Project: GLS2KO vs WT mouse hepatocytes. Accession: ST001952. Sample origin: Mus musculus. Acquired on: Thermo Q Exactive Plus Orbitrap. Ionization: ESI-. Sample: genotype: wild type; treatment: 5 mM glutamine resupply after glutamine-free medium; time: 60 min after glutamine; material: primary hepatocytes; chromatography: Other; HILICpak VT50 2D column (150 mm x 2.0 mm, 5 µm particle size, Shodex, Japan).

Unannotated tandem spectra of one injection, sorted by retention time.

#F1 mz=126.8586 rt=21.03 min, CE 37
126.905;100, 127.051;1

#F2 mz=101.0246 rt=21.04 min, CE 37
84.951;100

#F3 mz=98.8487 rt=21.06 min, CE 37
82.954;100

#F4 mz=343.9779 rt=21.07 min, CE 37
54.007;6, 72.428;14, 98.949;100, 104.122;7, 143.419;8, 187.364;8

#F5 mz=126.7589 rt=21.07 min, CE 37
126.905;100, 127.050;1

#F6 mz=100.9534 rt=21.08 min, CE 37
84.951;100

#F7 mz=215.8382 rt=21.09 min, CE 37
52.743;3, 84.080;3, 106.177;4, 109.515;4, 116.322;3, 126.905;40, 215.838;100

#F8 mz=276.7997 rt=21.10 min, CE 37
126.905;100, 276.800;87

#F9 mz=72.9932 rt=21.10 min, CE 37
50.458;59, 66.444;70, 72.993;100

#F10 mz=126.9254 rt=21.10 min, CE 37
126.905;100, 127.050;1

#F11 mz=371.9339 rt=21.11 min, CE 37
126.905;100

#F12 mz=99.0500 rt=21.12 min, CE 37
82.954;100

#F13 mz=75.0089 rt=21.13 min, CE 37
72.993;7, 75.009;100

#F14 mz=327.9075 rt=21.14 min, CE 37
126.905;100, 128.036;9, 150.017;15, 167.044;9, 181.060;16, 207.039;9, 221.055;8, 238.082;19, 250.081;10, 253.027;9, 294.072;19

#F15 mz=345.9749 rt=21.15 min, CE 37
52.892;18, 80.559;16, 100.440;21, 100.946;100, 160.340;17, 207.947;18

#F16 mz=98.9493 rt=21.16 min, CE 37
71.026;1, 82.954;5, 98.949;100

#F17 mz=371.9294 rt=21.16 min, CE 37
126.905;100

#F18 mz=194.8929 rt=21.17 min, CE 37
126.905;100

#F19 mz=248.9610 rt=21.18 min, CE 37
98.949;100, 112.986;11, 126.906;11

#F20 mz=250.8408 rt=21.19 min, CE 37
93.006;6, 100.946;100, 126.906;9, 250.840;6

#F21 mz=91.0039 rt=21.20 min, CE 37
50.628;19, 56.475;21, 64.897;21, 71.534;100, 80.135;21

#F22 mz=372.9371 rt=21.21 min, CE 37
126.905;100

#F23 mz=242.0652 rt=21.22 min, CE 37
78.893;7, 102.056;100, 170.044;16, 174.078;35

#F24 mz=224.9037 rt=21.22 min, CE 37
126.905;100

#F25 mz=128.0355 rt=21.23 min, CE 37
53.644;10, 54.020;9, 59.300;9, 72.298;19, 111.367;10, 111.801;9, 128.036;100

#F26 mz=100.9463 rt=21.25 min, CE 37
84.951;4, 100.946;100

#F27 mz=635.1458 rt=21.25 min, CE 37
328.060;100

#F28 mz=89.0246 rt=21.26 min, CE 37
57.607;13, 66.584;13, 70.823;100, 89.025;21

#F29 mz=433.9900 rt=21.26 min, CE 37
126.905;100, 307.081;5

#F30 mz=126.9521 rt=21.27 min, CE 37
126.905;100, 127.049;1

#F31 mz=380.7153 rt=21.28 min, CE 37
126.905;100, 380.716;11

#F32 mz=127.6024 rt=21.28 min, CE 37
72.386;100, 92.576;62

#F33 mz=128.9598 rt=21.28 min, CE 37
56.163;100, 120.452;96

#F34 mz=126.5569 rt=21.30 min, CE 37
126.905;100, 127.049;1

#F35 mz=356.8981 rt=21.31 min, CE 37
61.431;6, 72.350;9, 77.683;6, 126.905;100, 187.303;5, 280.324;6

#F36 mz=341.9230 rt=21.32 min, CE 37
71.265;15, 71.269;7, 93.561;4, 126.905;100, 141.685;4

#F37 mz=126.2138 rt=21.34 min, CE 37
51.990;76, 60.082;78, 91.080;93, 102.045;100

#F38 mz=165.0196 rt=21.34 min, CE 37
121.030;100, 165.020;17

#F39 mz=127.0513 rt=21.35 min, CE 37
126.905;100

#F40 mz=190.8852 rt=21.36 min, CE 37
59.072;4, 65.959;4, 87.119;5, 88.072;4, 148.914;4, 174.890;24, 188.015;4, 190.885;100

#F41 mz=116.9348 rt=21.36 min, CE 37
73.030;100, 116.935;64

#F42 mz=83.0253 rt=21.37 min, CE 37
51.162;7, 72.645;11, 79.463;6, 83.025;100

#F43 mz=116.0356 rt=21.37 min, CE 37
64.846;53, 69.174;55, 72.439;100, 97.215;58, 97.923;56, 110.869;67

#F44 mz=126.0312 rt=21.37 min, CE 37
68.541;62, 72.375;72, 75.812;67, 80.498;60, 85.944;66, 100.796;67, 119.678;81, 126.031;100

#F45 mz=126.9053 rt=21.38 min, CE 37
126.905;100

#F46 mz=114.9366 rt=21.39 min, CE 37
53.298;4, 72.348;8, 104.878;5, 114.937;100

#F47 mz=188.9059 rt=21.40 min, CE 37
60.562;46, 70.805;44, 72.169;100, 80.080;52, 98.217;53, 175.817;48, 181.104;53

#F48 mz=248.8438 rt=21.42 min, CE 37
98.949;100, 112.986;14, 126.905;14, 248.844;17

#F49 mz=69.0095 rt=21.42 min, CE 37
50.164;80, 69.009;100

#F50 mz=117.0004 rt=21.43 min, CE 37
73.030;100, 99.010;11

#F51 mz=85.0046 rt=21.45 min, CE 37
73.030;22, 73.430;28, 85.005;100

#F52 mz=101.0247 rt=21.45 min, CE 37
84.951;100

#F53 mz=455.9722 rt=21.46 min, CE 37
102.012;5, 113.896;6, 126.905;87, 129.846;5, 169.025;5, 176.160;5, 190.851;5, 294.069;6, 306.078;21, 328.060;100

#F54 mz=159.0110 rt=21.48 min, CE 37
50.442;13, 61.790;12, 71.904;11, 94.837;11, 101.005;56, 131.333;11, 148.287;14, 159.011;100

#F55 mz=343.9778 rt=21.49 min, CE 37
98.949;100, 128.036;7, 310.047;7

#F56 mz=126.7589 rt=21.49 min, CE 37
126.905;100

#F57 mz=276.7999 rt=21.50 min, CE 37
126.905;100, 276.800;71

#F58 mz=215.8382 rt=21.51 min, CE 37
51.252;3, 56.336;3, 60.351;3, 79.166;3, 93.279;3, 107.935;3, 118.476;3, 118.694;3, 126.905;51, 150.291;3, 215.839;100

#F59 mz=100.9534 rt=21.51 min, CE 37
84.951;100

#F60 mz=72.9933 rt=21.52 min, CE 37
60.049;74, 72.993;100

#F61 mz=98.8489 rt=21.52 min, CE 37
82.954;100

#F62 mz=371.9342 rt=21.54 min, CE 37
126.905;100

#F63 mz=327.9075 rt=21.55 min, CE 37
126.905;100, 128.036;11, 150.018;14, 167.044;9, 179.045;4, 181.060;13, 207.040;8, 238.082;13, 250.082;8, 253.027;6, 294.072;16

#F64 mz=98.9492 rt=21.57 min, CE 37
82.954;4, 98.949;100

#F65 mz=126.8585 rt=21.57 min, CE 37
126.905;100

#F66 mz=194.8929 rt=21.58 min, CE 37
126.905;100

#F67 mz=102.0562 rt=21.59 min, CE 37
50.772;48, 60.550;56, 72.410;56, 72.413;84, 93.433;53, 102.057;100

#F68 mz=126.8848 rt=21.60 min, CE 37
126.905;100, 127.049;1

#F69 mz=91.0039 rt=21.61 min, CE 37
58.730;59, 61.692;46, 71.097;50, 71.553;54, 72.808;100, 76.060;55

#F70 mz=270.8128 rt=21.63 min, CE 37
71.755;5, 126.905;100

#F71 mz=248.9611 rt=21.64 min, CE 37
98.949;100, 112.986;7, 126.906;10

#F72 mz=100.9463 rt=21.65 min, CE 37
84.951;4, 100.946;100

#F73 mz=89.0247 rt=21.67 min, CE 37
61.935;40, 72.198;100, 89.024;94

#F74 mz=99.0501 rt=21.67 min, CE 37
82.954;100

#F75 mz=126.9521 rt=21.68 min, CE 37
126.905;100

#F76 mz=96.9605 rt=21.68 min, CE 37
62.419;5, 63.042;6, 66.713;5, 72.441;11, 79.958;5, 96.960;100

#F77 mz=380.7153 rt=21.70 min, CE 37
126.905;100, 380.715;10

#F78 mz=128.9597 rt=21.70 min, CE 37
58.959;76, 60.379;61, 63.703;60, 72.694;100, 92.792;61

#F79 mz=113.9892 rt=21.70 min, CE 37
56.181;89, 58.653;88, 65.377;80, 68.082;88, 76.667;81, 80.276;93, 85.821;98, 86.785;100, 97.536;85, 101.391;89

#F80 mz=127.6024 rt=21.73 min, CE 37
72.568;100, 78.532;74

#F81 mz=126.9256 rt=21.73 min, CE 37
126.905;100

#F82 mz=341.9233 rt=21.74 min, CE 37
66.258;5, 72.848;7, 95.107;5, 116.490;6, 126.905;100, 200.455;5, 241.591;6

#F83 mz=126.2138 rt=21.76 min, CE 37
52.148;11, 55.907;13, 62.170;16, 69.335;13, 71.083;100, 81.723;15, 126.217;27

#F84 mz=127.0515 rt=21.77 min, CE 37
126.905;100

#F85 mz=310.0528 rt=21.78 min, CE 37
73.032;60, 90.090;37, 102.056;100, 121.885;38, 126.906;79, 170.044;59, 174.078;55, 184.179;43, 219.020;41

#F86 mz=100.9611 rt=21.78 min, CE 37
84.951;100

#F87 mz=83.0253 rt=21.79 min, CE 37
65.903;9, 83.025;100

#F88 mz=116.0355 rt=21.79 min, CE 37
77.905;78, 81.360;100, 89.015;100

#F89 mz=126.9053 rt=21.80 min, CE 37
126.905;100

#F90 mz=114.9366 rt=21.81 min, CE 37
65.027;6, 71.314;36, 76.633;7, 97.383;8, 114.936;100

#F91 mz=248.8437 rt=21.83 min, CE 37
98.949;100, 112.986;6, 126.905;11, 248.844;19
